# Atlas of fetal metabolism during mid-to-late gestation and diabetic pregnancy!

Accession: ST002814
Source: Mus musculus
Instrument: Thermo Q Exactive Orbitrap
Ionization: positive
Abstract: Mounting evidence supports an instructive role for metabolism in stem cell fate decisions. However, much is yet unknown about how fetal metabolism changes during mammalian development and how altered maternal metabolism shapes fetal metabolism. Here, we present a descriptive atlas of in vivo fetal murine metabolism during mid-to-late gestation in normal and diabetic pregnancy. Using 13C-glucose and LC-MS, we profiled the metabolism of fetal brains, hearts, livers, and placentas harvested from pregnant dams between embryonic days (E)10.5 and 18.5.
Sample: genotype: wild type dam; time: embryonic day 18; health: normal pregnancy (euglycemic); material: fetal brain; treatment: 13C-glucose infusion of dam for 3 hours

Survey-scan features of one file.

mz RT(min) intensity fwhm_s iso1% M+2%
150.075 4.83 8.7e4 16 20 22
150.068 4.83 6.9e4 28 - -
194.021 4.83 6.4e4 22 - -
172.039 4.83 6.0e4 19 - -
227.042 4.83 3.3e4 22 - -
251.053 4.83 2.9e4 41 - -
327.164 4.83 2.8e4 25 - -
532.265 4.83 2.4e4 22 - -
178.035 4.83 2.1e4 147 - -
194.097 4.83 2.0e4 64 - -
307.042 4.89 1.5e5 25 - -
418.137 4.89 1.0e5 22 - -
445.162 4.89 9.7e4 80 - -
400.180 4.89 7.4e4 25 - -
388.188 4.89 7.3e4 31 30 -
405.157 4.89 5.5e4 25 - -
166.052 4.89 3.4e4 19 - -
446.067 4.89 3.2e4 31 - -
502.154 4.89 3.2e4 28 - -
170.041 4.89 2.5e4 19 - -
91.286 4.89 2.4e4 19 - -
434.036 4.89 2.3e4 34 - -
468.241 4.89 1.8e4 66 - -
118.103 4.94 1.5e5 22 - -
118.068 4.94 1.5e5 28 - -
235.164 4.94 1.2e5 25 - -
212.125 4.94 1.1e5 31 - -
102.055 4.94 8.5e4 19 - -
176.139 4.94 7.1e4 31 - -
117.984 4.94 7.0e4 28 - -
341.134 4.94 6.9e4 16 - -
150.082 4.94 6.7e4 22 - -
150.033 4.94 5.8e4 22 - -
321.200 4.94 4.2e4 16 - -
406.179 4.94 4.0e4 37 - -
119.103 4.94 3.5e4 22 - -
214.125 4.94 2.8e4 53 - -
336.175 4.94 2.5e4 25 - -
74.023 4.94 2.3e4 22 - -
118.080 4.99 1.4e5 31 - -
119.016 4.99 1.3e5 25 - -
132.080 4.99 1.1e5 28 - -
136.042 4.99 1.0e5 25 - -
423.181 4.99 8.0e4 124 - -
150.049 4.99 7.2e4 25 - -
160.075 4.99 2.4e4 22 - -
184.063 4.99 2.2e4 40 - -
252.161 4.99 2.2e4 22 - -
354.130 4.99 1.9e4 16 - -
150.039 5.04 1.8e5 28 - -
159.091 5.04 1.5e5 28 - -
170.059 5.04 1.1e5 25 - -
150.106 5.04 1.1e5 16 20 -
375.200 5.04 9.4e4 28 25 -
249.059 5.04 9.2e4 28 - -
118.050 5.04 8.8e4 16 - -
431.166 5.04 8.7e4 22 28 -
393.175 5.04 5.4e4 12 - -
205.174 5.04 5.4e4 16 - -
354.146 5.04 5.3e4 19 - -
443.226 5.04 4.8e4 25 - -
188.043 5.04 3.7e4 19 - -
188.098 5.04 3.7e4 25 - -
143.072 5.04 3.6e4 22 - -
201.086 5.04 3.1e4 40 - -
142.064 5.04 2.9e4 22 - -
336.191 5.04 2.3e4 47 - -
460.146 5.04 2.2e4 22 - -
270.143 5.04 2.1e4 19 - -
205.056 5.04 1.9e4 22 - -
118.065 5.09 1.1e5 25 - -
206.094 5.09 7.5e4 25 - -
130.064 5.09 4.0e4 28 - -
138.036 5.09 3.8e4 31 - -
206.066 5.09 3.2e4 53 - -
129.065 5.09 2.8e4 50 - -
170.969 5.09 2.7e4 25 - -
310.174 5.09 2.6e4 19 - -
159.076 5.09 1.9e4 63 - -
213.122 5.15 2.0e5 79 - -
205.066 5.15 9.7e4 16 - -
191.054 5.15 5.6e4 31 - -
227.113 5.15 4.0e4 37 - -
182.047 5.15 3.9e4 22 - -
350.101 5.15 3.1e4 19 - -
188.139 5.15 2.8e4 25 - -
106.050 5.15 2.5e4 22 - -
438.164 5.15 2.4e4 19 - -
244.189 5.15 1.8e4 41 - -
95.060 5.15 1.5e4 66 - -
212.129 5.20 1.3e5 25 - -
213.093 5.20 9.4e4 25 - -
147.076 5.20 8.2e4 31 - -
405.140 5.20 7.9e4 22 - -
308.159 5.20 6.6e4 28 - -
205.017 5.20 5.8e4 19 - -
372.149 5.20 5.6e4 31 - -
434.119 5.20 5.2e4 22 - -
295.127 5.20 4.3e4 25 - -
232.117 5.20 4.2e4 28 - -
266.101 5.20 3.8e4 25 - -
257.123 5.20 3.7e4 22 - -
420.194 5.20 2.8e4 60 - -
365.205 5.20 2.4e4 67 - -
245.015 5.20 2.3e4 22 - -
117.056 5.20 2.1e4 25 - -
223.107 5.20 2.1e4 25 - -
203.182 5.20 1.6e4 47 - -
274.272 5.20 1.4e4 38 - -
201.111 5.20 1.3e4 38 - -
223.033 5.25 1.6e5 25 - -
245.159 5.25 1.5e5 28 - -
212.104 5.25 1.2e5 95 - -
199.062 5.25 6.9e4 28 - -
261.143 5.25 6.4e4 34 - -
138.060 5.25 4.1e4 22 - -
197.058 5.25 3.8e4 50 - -
426.185 5.25 2.7e4 19 - -
138.011 5.25 2.7e4 16 - -
332.145 5.25 2.5e4 15 - -
216.029 5.25 2.5e4 22 - -
401.245 5.25 2.1e4 41 - -
138.065 5.25 1.9e4 12 - -
304.114 5.25 1.9e4 16 - -
212.063 5.30 1.1e5 60 - -
256.164 5.30 8.7e4 60 - -
204.133 5.30 6.3e4 19 - -
192.049 5.30 6.2e4 38 - -
448.180 5.30 5.1e4 12 - -
342.200 5.30 4.6e4 34 - -
139.017 5.30 4.1e4 79 - -
261.179 5.30 2.9e4 25 - -
212.051 5.30 2.8e4 44 - -
218.077 5.30 2.7e4 22 - -
379.159 5.30 2.6e4 12 - -
238.127 5.30 2.4e4 25 - -
212.138 5.30 2.4e4 44 - -
171.137 5.30 2.3e4 54 - -
325.159 5.30 2.0e4 35 - -
215.163 5.30 1.7e4 25 - -
104.042 5.30 1.6e4 28 - -
456.101 5.30 1.5e4 15 - -
188.091 5.30 1.4e4 25 - -
224.127 5.30 1.4e4 22 - -
455.178 5.35 1.4e5 25 21 20
217.153 5.35 1.3e5 22 - -
204.086 5.35 1.1e5 41 - -
197.052 5.35 6.5e4 25 - -
212.073 5.35 6.1e4 35 - -
359.182 5.35 5.4e4 22 - -
162.112 5.35 4.9e4 32 - -
215.138 5.35 4.1e4 76 - -
260.068 5.35 4.1e4 22 - -
278.133 5.35 3.6e4 16 - -
174.997 5.35 2.8e4 22 - -
274.174 5.35 2.6e4 31 - -
244.117 5.35 2.4e4 41 - -
301.149 5.35 1.8e4 28 - -
290.267 5.35 1.6e4 19 - -
150.112 5.35 1.6e4 12 - -
266.073 5.41 1.7e5 29 12 -
222.096 5.41 1.6e5 35 - -
212.086 5.41 1.1e5 38 - -
158.044 5.41 8.3e4 22 - -
318.129 5.41 7.9e4 19 - -
238.073 5.41 7.8e4 25 - -
188.127 5.41 6.9e4 32 - -
212.111 5.41 6.5e4 38 - -
212.114 5.41 4.8e4 32 - -
448.083 5.41 3.8e4 45 - -
186.075 5.41 2.8e4 32 - -
191.110 5.41 2.5e4 44 - -
182.101 5.41 2.4e4 22 - -
260.195 5.41 2.1e4 23 - -
81.045 5.41 1.9e4 48 - -
161.044 5.41 1.9e4 12 - -
128.070 5.41 1.6e4 35 - -
169.133 5.41 1.6e4 34 - -
113.060 5.41 1.3e4 23 - -
217.067 5.46 1.5e5 25 13 -
212.083 5.46 1.4e5 54 - -
118.051 5.46 1.1e5 19 - -
118.053 5.46 9.0e4 41 - -
212.175 5.46 8.6e4 16 - -
218.112 5.46 7.1e4 50 - -
292.149 5.46 7.0e4 19 - -
339.174 5.46 6.0e4 26 - -
177.086 5.46 5.3e4 26 - -
312.163 5.46 4.1e4 16 - -
500.294 5.46 3.1e4 23 - -
477.160 5.46 2.7e4 29 - -
266.122 5.46 2.5e4 25 - -
198.123 5.46 2.0e4 51 - -
152.037 5.46 2.0e4 16 - -
104.082 5.46 1.9e4 57 - -
104.059 5.46 1.9e4 57 - -
162.021 5.46 1.8e4 29 - -
222.107 5.46 1.6e4 20 - -
159.064 5.46 1.5e4 25 - -
223.073 5.46 1.3e4 16 - -
428.153 5.46 1.3e4 16 - -
281.112 5.46 1.3e4 35 - -
356.216 5.51 1.5e5 26 18 -
252.085 5.51 6.6e4 26 - -
378.131 5.51 5.5e4 26 - -
334.174 5.51 4.3e4 19 - -
155.010 5.51 3.9e4 26 - -
164.073 5.51 3.7e4 29 - -
162.049 5.51 3.3e4 20 - -
282.047 5.51 3.1e4 29 - -
435.206 5.51 2.5e4 25 - -
247.128 5.51 2.3e4 32 - -
172.036 5.51 1.9e4 23 - -
369.163 5.51 1.5e4 13 - -
761.583 5.51 1.4e4 13 - -
215.102 5.51 1.3e4 35 - -
122.060 5.51 1.2e4 13 - -
436.190 5.57 1.5e5 20 22 -
373.170 5.57 1.1e5 20 - -
130.080 5.57 1.1e5 16 - -
130.071 5.57 8.9e4 19 - -
244.078 5.57 7.3e4 41 - -
130.125 5.57 6.8e4 23 - -
131.083 5.57 6.4e4 13 - -
304.148 5.57 6.0e4 23 - -
130.046 5.57 5.9e4 23 - -
288.201 5.57 5.1e4 26 - -
341.093 5.57 5.0e4 23 - -
283.031 5.57 3.4e4 26 - -
130.078 5.57 3.1e4 13 - -
212.068 5.57 3.1e4 32 - -
176.127 5.57 3.0e4 63 - -
429.243 5.57 2.5e4 25 - -
272.088 5.57 2.4e4 20 - -
353.189 5.57 1.8e4 25 - -
187.057 5.57 1.6e4 19 - -
147.047 5.57 1.6e4 20 - -
195.073 5.57 1.5e4 23 - -
280.161 5.57 1.5e4 28 - -
430.252 5.57 1.4e4 16 - -
400.112 5.57 1.3e4 20 - -
448.190 5.62 1.2e5 19 20 -
194.101 5.62 1.1e5 32 - -
300.190 5.62 8.2e4 19 - -
244.110 5.62 8.0e4 23 - -
478.144 5.62 6.6e4 29 - -
245.075 5.62 6.0e4 26 - -
152.067 5.62 4.8e4 26 - -
351.174 5.62 4.8e4 16 - -
352.169 5.62 3.5e4 16 - -
196.096 5.62 3.2e4 26 - -
170.116 5.62 2.9e4 48 - -
118.188 5.62 2.9e4 38 - -
174.049 5.62 2.5e4 16 - -
357.200 5.62 1.7e4 23 - -
384.177 5.62 1.6e4 23 - -
413.175 5.62 1.5e4 13 - -
152.056 5.67 1.9e5 32 - -
130.069 5.67 1.3e5 29 - -
130.091 5.67 1.2e5 19 - -
257.073 5.67 8.2e4 29 - -
368.216 5.67 7.5e4 23 15 -
244.127 5.67 6.1e4 29 - -
235.091 5.67 3.3e4 19 - -
259.164 5.67 3.0e4 19 - -
364.169 5.67 2.6e4 19 - -
200.121 5.67 2.5e4 23 - -
212.053 5.67 2.4e4 26 - -
100.112 5.67 2.0e4 207 - -
281.134 5.73 4.6e4 35 - -
216.122 5.73 3.5e4 32 - -
240.108 5.73 2.7e4 16 - -
245.148 5.78 1.5e5 19 - -
434.174 5.78 6.9e4 16 - -
786.160 5.78 5.8e4 19 - -
359.154 5.78 4.8e4 13 - -
203.101 5.78 4.0e4 54 - -
337.158 5.78 3.6e4 29 - -
133.096 5.78 3.6e4 22 - -
273.047 5.78 3.5e4 19 - -
267.118 5.78 3.4e4 16 - -
192.122 5.78 2.5e4 26 - -
130.082 5.84 1.3e5 29 - -
117.086 5.84 1.1e5 35 - -
381.178 5.84 5.1e4 22 - -
171.089 5.84 3.7e4 35 - -
160.096 5.89 1.6e5 45 - -
212.011 5.89 8.0e4 76 - -
498.277 5.89 7.7e4 28 - -
155.042 5.89 6.8e4 29 - -
212.179 5.89 4.6e4 32 - -
224.057 5.89 3.3e4 19 - -
174.038 5.89 3.1e4 29 - -
231.169 5.94 1.8e5 25 - -
219.133 5.94 1.2e5 25 - -
157.096 5.94 9.9e4 44 - -
254.122 5.94 8.8e4 28 - -
253.114 5.94 7.3e4 19 - -
154.026 5.94 6.7e4 22 - -
211.104 5.94 6.1e4 19 - -
160.034 5.94 5.6e4 28 - -
111.055 5.94 4.5e4 263 - -
272.078 5.94 3.8e4 22 - -
245.123 5.94 3.7e4 19 - -
235.146 5.94 3.2e4 13 - -
354.282 5.94 3.0e4 26 - -
379.168 5.94 2.9e4 16 - -
231.094 5.94 2.6e4 16 - -
119.049 5.99 1.9e5 22 - -
123.044 5.99 1.7e5 25 - -
371.111 5.99 1.5e5 22 - -
354.200 5.99 1.4e5 35 23 -
286.174 5.99 1.1e5 35 - -
182.106 5.99 1.1e5 38 - -
220.036 5.99 1.0e5 25 - -
363.152 5.99 7.9e4 22 - -
372.081 5.99 7.4e4 25 - -
174.148 5.99 7.1e4 25 - -
306.079 5.99 5.1e4 19 - -
183.077 5.99 4.9e4 22 - -
217.117 5.99 4.0e4 19 - -
437.130 5.99 3.8e4 22 - -
106.086 5.99 3.5e4 25 - -
243.107 5.99 3.5e4 19 - -
170.087 5.99 3.1e4 26 - -
350.099 6.05 2.0e5 22 22 23
198.088 6.05 1.7e5 19 - -
226.044 6.05 1.7e5 28 - -
297.143 6.05 1.4e5 25 - -
158.092 6.05 1.4e5 22 - -
393.167 6.05 1.2e5 38 - -
234.142 6.05 1.1e5 22 - -
284.097 6.05 6.9e4 22 - -
212.115 6.05 5.4e4 19 - -
70.063 6.05 4.2e4 19 - -
279.099 6.05 4.0e4 38 - -
212.074 6.05 3.9e4 38 - -
188.034 6.10 2.0e5 19 - -
309.146 6.10 1.2e5 31 - -
182.053 6.10 1.1e5 31 - -
116.096 6.10 7.4e4 25 - -
369.211 6.10 6.4e4 31 - -
190.143 6.10 4.4e4 25 - -
204.008 6.10 4.4e4 16 - -
252.047 6.10 4.3e4 22 - -
196.079 6.10 2.6e4 95 - -
116.050 6.15 6.0e4 19 - -
162.277 6.20 1.1e5 22 - -
160.156 6.20 8.6e4 22 - -
364.115 6.20 6.8e4 22 - -
162.156 6.20 6.3e4 13 - -
207.123 6.20 2.9e4 38 - -
162.095 6.25 1.8e5 32 - -
160.110 6.25 1.8e5 16 - -
213.062 6.25 1.5e5 19 - -
160.125 6.25 1.3e5 16 - -
160.078 6.25 8.2e4 19 - -
247.128 6.25 6.0e4 25 - -
160.146 6.25 5.8e4 16 - -
116.105 6.25 5.2e4 13 - -
160.120 6.25 4.9e4 22 - -
146.096 6.25 4.8e4 25 - -
90.091 6.25 3.7e4 51 - -
246.143 6.25 3.4e4 16 - -
175.057 6.31 8.6e4 19 - -
175.082 6.31 5.2e4 19 - -
428.129 6.31 5.1e4 13 - -
136.061 6.31 4.7e4 19 - -
230.113 6.31 2.4e4 44 - -
74.097 6.31 2.4e4 92 - -
160.154 6.36 2.0e5 22 - -
162.169 6.36 1.3e5 13 - -
152.047 6.36 1.2e5 313 - -
183.042 6.36 1.1e5 25 - -
160.112 6.36 1.0e5 19 - -
162.080 6.36 9.7e4 22 - -
146.136 6.36 9.0e4 16 - -
161.130 6.36 8.5e4 22 - -
596.212 6.36 7.8e4 22 - -
123.040 6.36 7.0e4 113 - -
362.119 6.36 6.5e4 13 - -
146.123 6.36 6.3e4 16 - -
230.041 6.36 4.9e4 16 - -
291.020 6.36 4.8e4 16 - -
154.044 6.36 4.3e4 145 - -
386.193 6.36 4.2e4 19 - -
112.075 6.36 4.1e4 22 - -
270.118 6.36 4.1e4 25 - -
171.089 6.36 3.4e4 13 - -
274.186 6.36 3.4e4 22 - -
480.125 6.36 3.4e4 19 - -
85.028 6.36 2.9e4 13 - -
357.211 6.36 2.8e4 22 - -
401.245 6.36 2.4e4 32 - -
269.038 6.41 1.8e5 22 - -
144.101 6.41 9.8e4 25 - -
262.127 6.41 6.9e4 19 - -
164.066 6.41 6.8e4 63 - -
275.133 6.41 6.0e4 16 - -
279.117 6.41 5.6e4 19 - -
